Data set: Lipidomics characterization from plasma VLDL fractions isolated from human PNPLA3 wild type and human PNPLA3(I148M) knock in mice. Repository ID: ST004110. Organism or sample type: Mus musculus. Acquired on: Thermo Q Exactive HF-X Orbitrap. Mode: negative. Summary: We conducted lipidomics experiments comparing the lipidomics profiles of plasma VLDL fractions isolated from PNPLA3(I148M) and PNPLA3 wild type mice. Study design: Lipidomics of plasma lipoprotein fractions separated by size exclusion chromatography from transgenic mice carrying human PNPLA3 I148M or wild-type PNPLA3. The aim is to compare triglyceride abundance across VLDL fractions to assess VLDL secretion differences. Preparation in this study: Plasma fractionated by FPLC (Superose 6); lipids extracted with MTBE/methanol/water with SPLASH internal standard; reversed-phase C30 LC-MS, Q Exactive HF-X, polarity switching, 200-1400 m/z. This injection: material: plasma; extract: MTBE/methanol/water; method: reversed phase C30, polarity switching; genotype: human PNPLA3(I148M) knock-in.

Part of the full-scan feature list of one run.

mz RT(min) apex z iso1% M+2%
1007.8993 14.54 3.5e5 1 63 23
249.0415 14.57 5.0e5 - - -
249.0450 14.60 8.4e5 - - -
830.5939 14.62 1.3e6 1 45 17
249.0493 14.68 5.7e5 - - -
249.0066 14.69 3.1e5 - - -
248.9493 14.71 2.3e5 - - -
346.8722 14.72 1.2e6 - - -
348.8700 14.72 1.0e6 - - -
248.9015 14.75 7.9e5 - - -
248.9446 14.82 2.9e5 - - -
248.9055 14.96 4.8e5 - - -
248.9404 15.01 2.8e5 - - -
249.0496 15.03 6.4e5 - - -
248.9447 15.03 2.6e5 - - -
248.9495 15.29 2.6e5 - - -
248.8985 15.34 8.0e5 - - -
249.0507 15.34 3.6e5 - - -
248.9054 15.35 5.5e5 - - -
248.9383 15.40 2.4e5 - - -
257.9395 15.44 2.2e5 - - -
248.9440 15.67 3.1e5 - - -
560.8762 15.67 2.8e5 - - -
248.9023 15.71 8.3e5 - - -
249.0017 15.71 2.3e5 - - -
248.8976 15.81 6.7e5 - - -
248.9398 15.92 3.2e5 - - -
249.0450 15.93 8.1e5 - - -
346.8722 15.96 1.1e6 - - -
348.8700 15.96 7.5e5 - - -
560.8765 15.96 2.7e5 - - -
212.9106 16.08 2.2e5 - - -
249.0429 16.14 7.4e5 - - -
249.0020 16.15 3.4e5 - - -
248.9010 16.18 8.3e5 - - -
310.9312 16.43 2.8e5 - - -
248.9647 16.53 1.0e6 - - -
346.8722 16.55 7.3e5 - - -
249.0494 16.65 6.2e5 - - -
346.8721 16.74 9.1e5 - - -
348.8698 16.74 6.5e5 - - -
560.8760 16.74 2.1e5 - - -
857.6766 16.96 3.0e5 - - -
248.9972 16.97 2.8e5 - - -
858.6802 17.00 2.2e5 - - -
346.8722 17.05 7.8e5 - - -
249.9638 17.06 2.3e5 - - -
781.6094 17.11 3.3e5 1 53 -
713.6217 17.12 6.5e5 1 44 -
249.0460 17.16 8.1e5 - - -
248.8975 17.16 6.6e5 - - -
249.0487 17.19 6.6e5 - - -
346.8722 17.36 5.3e5 - - -
348.8698 17.36 3.7e5 - - -
242.9436 17.43 5.5e5 - - -
248.9639 17.49 1.1e6 - - -
348.8698 17.55 4.1e5 - - -
212.9106 17.60 1.2e6 - - -
249.0412 17.60 3.9e5 - - -
249.0061 17.62 3.2e5 - - -
248.9494 17.68 2.3e5 - - -
481.4634 17.71 2.4e5 1 42 -
226.9657 17.75 3.1e5 - - -
248.9615 17.80 3.1e6 - - -
348.8698 17.86 3.4e5 - - -
249.0421 17.87 5.4e5 - - -
346.8721 17.87 4.2e5 - - -
248.9615 17.91 3.3e6 - - -
1011.8732 17.95 4.1e5 1 78 27
212.9107 18.03 2.1e5 - - -
248.8976 18.06 6.0e5 - - -
249.0502 18.12 4.2e5 - - -
346.8720 18.14 5.2e5 - - -
348.8699 18.15 3.1e5 - - -
248.9000 18.17 7.9e5 - - -
249.0421 18.17 6.3e5 - - -
248.9616 18.21 3.5e6 - - -
249.0512 18.33 2.5e5 - - -
248.9406 18.40 3.1e5 - - -
498.7847 18.41 2.6e5 - - -
346.8721 18.44 5.1e5 - - -
348.8698 18.44 3.6e5 - - -
1011.8732 18.46 7.2e5 1 74 32
248.9616 18.49 3.8e6 - - -
249.0502 18.55 4.4e5 - - -
248.8968 18.62 5.2e5 - - -
346.8723 18.71 5.9e5 - - -
348.8701 18.71 4.6e5 - - -
498.7852 18.71 2.2e5 - - -
248.9494 18.72 2.6e5 - - -
249.0460 18.74 7.9e5 - - -
248.8974 18.90 6.4e5 - - -
346.8721 19.06 4.4e5 - - -
248.8976 19.12 6.7e5 - - -
249.0495 19.18 5.6e5 - - -
248.9449 19.24 2.7e5 - - -
248.9973 19.25 3.2e5 - - -
249.0019 19.31 3.2e5 - - -
248.9041 19.44 5.9e5 - - -
249.0462 19.51 8.1e5 - - -
248.9407 19.51 2.7e5 - - -
523.5100 19.51 2.1e5 - - -
249.0498 19.66 5.4e5 - - -
248.9494 19.67 2.3e5 - - -
346.8720 19.69 3.3e5 - - -
537.5258 19.75 2.3e5 - - -
248.8969 19.78 5.3e5 - - -
249.0498 19.85 5.1e5 - - -
249.0443 19.92 7.4e5 - - -
248.9405 20.08 2.6e5 - - -
249.0420 20.10 6.6e5 - - -
248.9493 20.10 2.4e5 - - -
248.9019 20.13 7.4e5 - - -
249.0452 20.24 8.4e5 - - -
248.9447 20.24 2.4e5 - - -
248.9052 20.27 4.6e5 - - -
249.0413 20.39 4.3e5 - - -
249.0017 20.48 2.7e5 - - -
248.8978 20.55 7.2e5 - - -
249.0419 20.55 5.6e5 - - -
249.0066 20.55 3.0e5 - - -
248.9449 20.55 2.4e5 - - -
248.9405 20.67 2.8e5 - - -
248.9049 20.69 4.3e5 - - -
248.9445 20.72 2.4e5 - - -
344.9794 20.79 8.6e5 - - -
257.9393 20.79 5.7e5 - - -
427.9716 20.79 5.0e5 - - -
516.9188 20.79 3.5e5 - - -
552.8770 20.79 3.5e5 - - -
543.0274 20.79 3.5e5 - - -
212.9108 20.79 2.7e5 - - -
554.8740 20.79 2.6e5 - - -
249.0493 20.80 6.6e5 - - -
468.9420 20.82 2.2e5 - - -
248.9410 20.83 3.6e5 - - -
249.0018 20.83 2.6e5 - - -
249.0063 20.85 3.3e5 - - -
248.9013 20.87 8.3e5 - - -
248.9450 20.89 2.7e5 - - -
249.0421 20.90 6.2e5 - - -
248.9046 20.96 5.6e5 - - -
294.9823 21.04 2.8e5 - - -
248.9448 21.04 2.6e5 - - -
249.0060 21.07 3.3e5 - - -
212.9106 21.10 2.1e5 - - -
249.0017 21.18 3.3e5 - - -
770.9617 21.18 2.8e5 - - -
498.7851 21.20 2.1e5 - - -
249.0448 21.21 9.4e5 - - -
280.9398 21.24 2.2e6 - - -
452.9233 21.24 4.8e5 - - -
442.8947 21.24 2.3e5 - - -
520.9108 21.25 2.0e6 - - -
249.9637 21.25 9.6e5 1 25 -
248.8996 21.25 8.5e5 - - -
331.9730 21.25 3.2e5 - - -
353.9549 21.25 2.5e5 - - -
374.9071 21.25 2.2e5 - - -
550.8801 21.25 2.2e5 - - -
396.8915 21.25 2.1e5 - - -
212.9107 21.27 4.2e5 - - -
504.9003 21.27 3.6e5 1 23 71
502.9032 21.27 3.4e5 - - -
538.8611 21.27 2.5e5 - - -
735.5825 21.27 2.3e5 - - -
378.9186 21.27 2.2e5 - - -
248.9403 21.28 3.4e5 - - -
249.0460 21.30 8.1e5 - - -
518.9160 21.30 3.3e5 - - -
688.9582 21.31 2.8e5 - - -
248.8966 21.34 4.5e5 - - -
249.0496 21.56 5.1e5 - - -
346.8722 21.61 2.5e5 - - -
690.9556 21.65 2.3e5 - - -
209.1543 21.65 2.2e5 - - -
249.0452 21.68 8.7e5 - - -
470.9392 21.68 2.4e5 - - -
248.9050 21.69 4.9e5 - - -
226.9785 21.74 8.1e5 - - -
248.9382 21.75 3.2e5 - - -
426.9682 21.77 5.3e6 - - -
293.1763 21.77 8.8e5 - - -
280.9830 21.77 5.4e5 - - -
257.9395 21.77 4.8e5 - - -
428.9635 21.77 2.7e5 - - -
212.9107 21.77 2.2e5 - - -
248.9019 21.78 8.8e5 - - -
248.9446 21.80 2.8e5 - - -
249.0408 21.83 4.0e5 - - -
249.0024 21.90 2.5e5 - - -
248.8978 21.96 7.5e5 - - -
230.9862 21.98 3.3e5 - - -
248.9039 22.01 6.1e5 - - -
249.0053 22.07 3.5e5 - - -
248.9376 22.16 2.1e5 - - -
249.0448 22.25 8.6e5 - - -
813.5988 22.26 2.8e5 - - -
248.9024 22.29 7.6e5 - - -
248.9407 22.33 3.2e5 - - -
249.0016 22.33 2.9e5 - - -
249.0061 22.41 3.3e5 - - -
639.5932 22.42 4.2e5 - - -
248.9436 22.45 3.7e5 - - -
249.0459 22.54 8.8e5 - - -
583.5302 22.56 6.7e5 - - -
248.9452 22.57 2.4e5 - - -
248.9403 22.66 3.2e5 - - -
248.8978 22.67 7.2e5 - - -
611.5616 22.67 5.1e5 - - -
248.9972 22.70 3.0e5 - - -
253.1446 22.72 2.8e5 - - -
237.0758 22.73 2.3e5 - - -
385.9393 22.73 2.3e5 1 39 -
551.5415 22.73 2.1e5 - - -
746.6151 22.75 1.2e6 - - -
306.1059 22.75 9.8e5 1 12 -
1027.8669 22.75 3.2e5 - - -
663.6671 22.75 2.3e5 - - -
635.6360 22.75 2.1e5 1 50 -
446.9064 22.75 2.1e5 - - -
248.9620 22.76 1.9e7 1 7 1
243.1100 22.76 4.2e6 - - -
279.0868 22.76 3.0e6 1 10 32
286.0660 22.76 2.9e6 1 9 -
316.9481 22.76 2.0e6 1 7 -
263.9854 22.76 6.7e5 - - -
247.1052 22.76 6.6e5 - - -
353.9549 22.76 6.3e5 - - -
331.9729 22.76 6.2e5 - - -
306.9194 22.76 5.4e5 - - -
588.8985 22.76 3.9e5 - - -
442.8947 22.76 3.7e5 - - -
272.0505 22.76 3.5e5 - - -
244.0553 22.76 3.4e5 - - -
495.4789 22.76 3.1e5 1 45 -
425.4006 22.76 3.0e5 - - -
399.9603 22.76 2.8e5 - - -
378.9187 22.76 2.6e5 - - -
308.9163 22.76 2.5e5 - - -
369.1031 22.76 2.5e5 - - -
333.9385 22.76 2.5e5 - - -
414.1247 22.76 2.4e5 - - -
212.9876 22.76 2.3e5 - - -
300.0817 22.76 2.3e5 - - -
679.6620 22.76 2.2e5 1 43 -
510.8819 22.76 2.1e5 - - -
357.1033 22.78 2.6e7 1 11 1
315.0926 22.78 6.0e6 1 10 4
384.9358 22.78 3.0e6 - - -
343.0874 22.78 2.0e6 1 9 -
289.1157 22.78 1.9e6 1 11 -
312.0429 22.78 1.9e6 1 10 -
229.0942 22.78 1.7e6 1 10 -
729.6169 22.78 1.6e6 1 54 13
265.0712 22.78 1.4e6 1 10 35
383.0800 22.78 1.2e6 1 12 -
452.9234 22.78 1.1e6 - - -
275.1000 22.78 1.1e6 1 14 -
371.1189 22.78 7.3e5 - - -
725.6430 22.78 5.6e5 1 48 -
374.9070 22.78 5.1e5 - - -
299.0976 22.78 3.7e5 - - -
467.4476 22.78 3.7e5 2 78 -
238.9317 22.78 3.7e5 - - -
343.1240 22.78 3.7e5 - - -
509.4943 22.78 3.3e5 1 46 -
372.1137 22.78 3.2e5 - - -
287.0989 22.78 3.1e5 - - -
242.1763 22.78 2.7e5 - - -
511.4739 22.78 2.2e5 - - -
371.9015 22.78 2.2e5 - - -
396.8917 22.78 2.2e5 - - -
355.0873 22.78 2.1e5 - - -
709.6470 22.78 2.1e5 1 64 -
745.6118 22.79 2.4e6 - - -
330.1120 22.79 4.6e5 1 35 -
439.4160 22.79 3.6e5 1 38 -
481.4633 22.79 3.5e5 - - -
747.6180 22.79 3.3e5 - - -
537.5261 22.79 2.8e5 - - -
1028.8700 22.79 2.3e5 - - -
367.9070 22.79 2.2e5 - - -
325.1845 22.79 2.1e5 - - -
248.9851 22.81 1.2e6 - - -
249.0423 22.81 7.5e5 - - -
244.1135 22.81 4.8e5 - - -
453.4319 22.81 4.0e5 1 28 -
523.5099 22.81 2.7e5 - - -
701.5852 22.81 2.5e5 1 56 -
357.1531 22.81 2.1e5 - - -
248.9041 22.82 6.7e5 - - -
667.6246 22.82 3.7e5 - - -
597.5460 22.84 2.4e5 - - -
569.5150 22.84 2.1e5 1 37 -
688.9586 22.85 2.7e5 - - -
554.8740 22.85 2.3e5 - - -
485.4204 22.86 3.0e5 - - -
248.9491 22.86 2.5e5 - - -
426.9682 22.88 4.8e6 1 9 -
249.0027 22.88 4.0e5 - - -
543.0273 22.88 2.9e5 - - -
668.6274 22.88 2.1e5 - - -
248.9418 23.01 2.8e5 - - -
248.9046 23.04 6.2e5 - - -
249.0447 23.08 8.1e5 - - -
556.5015 23.11 3.7e5 - - -
751.7181 23.14 2.1e5 - - -
249.0052 23.16 3.0e5 - - -
248.9404 23.23 3.0e5 - - -
249.0419 23.27 6.6e5 - - -
230.0473 23.27 6.4e5 - - -
249.0030 23.32 2.8e5 - - -
723.6869 23.33 2.4e5 - - -
695.6560 23.41 2.8e5 - - -
612.5642 23.41 2.7e5 - - -
248.9424 23.46 3.0e5 - - -
248.8974 23.48 7.2e5 - - -
212.9789 23.49 2.3e5 - - -
248.9011 23.51 8.5e5 - - -
248.9055 23.57 3.8e5 - - -
248.9494 23.61 2.7e5 - - -
403.0931 23.64 2.2e5 - - -
249.0055 23.66 3.1e5 - - -
248.9451 23.66 2.7e5 - - -
248.9400 23.71 3.4e5 - - -
813.5991 23.71 3.1e5 - - -
249.0463 23.73 9.2e5 - - -
541.4831 23.73 2.8e5 - - -
555.4986 23.74 9.0e5 - - -
248.8972 23.74 6.8e5 - - -
249.0426 23.90 6.5e5 - - -
248.9407 23.92 2.9e5 - - -
248.9010 23.93 7.9e5 - - -
249.0486 23.98 6.5e5 - - -
248.9493 23.99 2.5e5 - - -
248.9442 24.04 2.8e5 - - -
248.9054 24.12 5.3e5 - - -
248.9413 24.15 3.2e5 - - -
248.8990 24.17 8.4e5 - - -
513.4516 24.17 3.1e5 - - -
527.4672 24.24 1.2e6 - - -
248.9022 24.24 8.9e5 - - -
249.0494 24.24 6.5e5 - - -
249.0062 24.25 3.3e5 - - -
248.9449 24.25 3.2e5 - - -
262.0751 24.28 2.7e5 - - -
249.0494 24.33 5.9e5 - - -
498.7849 24.33 2.2e5 - - -
249.0023 24.39 3.4e5 - - -
248.9010 24.43 8.4e5 - - -
249.0420 24.43 6.4e5 - - -
248.9495 24.49 2.3e5 - - -
249.0446 24.50 8.6e5 - - -
249.0071 24.52 2.7e5 - - -
249.0495 24.56 6.4e5 - - -
499.4360 24.66 8.3e5 1 39 -
584.5332 24.68 3.3e5 1 26 -
528.4702 24.69 4.9e5 1 22 -
249.0019 24.76 3.0e5 - - -
248.9417 24.78 3.3e5 - - -
248.9013 24.87 9.5e5 - - -
249.0501 24.87 5.0e5 - - -
248.9453 24.88 2.7e5 - - -
249.0055 24.90 3.8e5 - - -
229.0441 24.91 8.5e6 - - -
248.9410 25.04 3.8e5 - - -
222.9692 25.04 3.2e5 - - -
797.6037 25.16 2.5e5 - - -
249.0094 25.16 2.2e5 - - -
249.0460 25.17 9.0e5 - - -
249.0496 25.19 6.8e5 - - -
249.0018 25.22 3.0e5 - - -
251.0917 25.30 5.0e5 - - -
248.9445 25.30 2.1e5 - - -
367.1353 25.32 5.7e5 - - -
343.1242 25.32 3.2e5 - - -
329.1083 25.33 8.9e6 1 10 1
231.9316 25.33 1.5e6 - - -
299.0977 25.33 6.0e5 - - -
201.0989 25.33 4.4e5 - - -
231.1100 25.33 3.6e5 - - -
724.8748 25.33 2.8e5 - - -
656.8867 25.33 2.6e5 - - -
215.1148 25.35 4.9e6 1 9 -
261.1207 25.35 3.3e6 1 9 -
316.9482 25.35 2.5e6 1 6 -
452.9235 25.35 9.9e5 - - -
588.8987 25.35 5.3e5 - - -
313.1633 25.35 5.0e5 - - -
299.9193 25.35 3.7e5 1 13 -
371.9015 25.35 3.0e5 - - -
439.8892 25.35 2.7e5 - - -
299.1478 25.35 2.3e5 - - -
397.1460 25.35 2.2e5 - - -
367.9072 25.35 2.1e5 - - -
343.1739 25.36 8.1e5 1 12 -
427.1563 25.36 7.8e5 1 15 -
329.1582 25.36 6.5e5 1 13 -
389.1798 25.36 6.0e5 - - -
